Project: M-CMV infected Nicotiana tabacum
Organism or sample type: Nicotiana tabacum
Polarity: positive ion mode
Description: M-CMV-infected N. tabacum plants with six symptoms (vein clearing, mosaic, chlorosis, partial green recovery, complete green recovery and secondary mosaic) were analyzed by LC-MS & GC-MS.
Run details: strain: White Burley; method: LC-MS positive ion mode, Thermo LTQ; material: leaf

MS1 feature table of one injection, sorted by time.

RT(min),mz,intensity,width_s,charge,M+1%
4.34,701.6,9.8e3,5,1,69
4.34,381.3,3.8e4,2,-,-
4.34,493.3,3.8e4,2,1,34
4.34,667.6,2.6e4,4,1,34
4.34,358.4,1.6e4,2,-,-
4.34,243.3,1.3e4,2,-,-
4.34,662.3,1.3e4,4,1,50
4.34,468.3,1.1e4,4,-,-
4.34,315.3,1.1e4,3,-,-
4.34,337.3,1.0e4,3,-,-
4.35,331.4,2.5e4,2,-,-
4.35,330.4,1.7e4,3,-,-
4.35,312.4,1.3e4,4,-,-
4.35,587.5,1.1e4,5,-,-
4.36,357.4,1.6e4,4,-,-
4.36,625.5,1.1e4,4,-,-
4.37,86.3,2.5e4,5,-,-
4.37,179.3,2.0e4,9,-,-
4.37,699.6,1.9e4,3,1,53
4.37,368.7,1.5e4,2,-,-
4.37,399.3,1.0e4,4,-,-
4.37,377.3,4.5e4,2,1,24
4.37,371.4,2.5e4,5,-,-
4.37,694.3,2.0e4,3,1,50
4.37,440.5,1.6e4,3,-,-
4.37,369.2,1.5e4,3,-,-
4.37,445.4,1.2e4,4,-,-
4.37,423.4,1.0e4,3,-,-
4.38,606.2,3.1e4,2,1,26
4.38,561.5,2.4e4,2,-,-
4.38,752.3,1.5e4,2,-,-
4.38,611.4,1.4e4,3,-,-
4.38,757.5,1.4e4,2,-,-
4.38,751.5,1.4e4,3,-,-
4.38,222.1,1.4e4,4,-,-
4.39,220.1,2.5e4,2,-,-
4.39,490.3,1.0e4,5,-,-
4.40,428.2,2.0e4,2,-,-
4.40,839.3,1.5e4,2,1,55
4.40,513.4,1.4e4,2,-,-
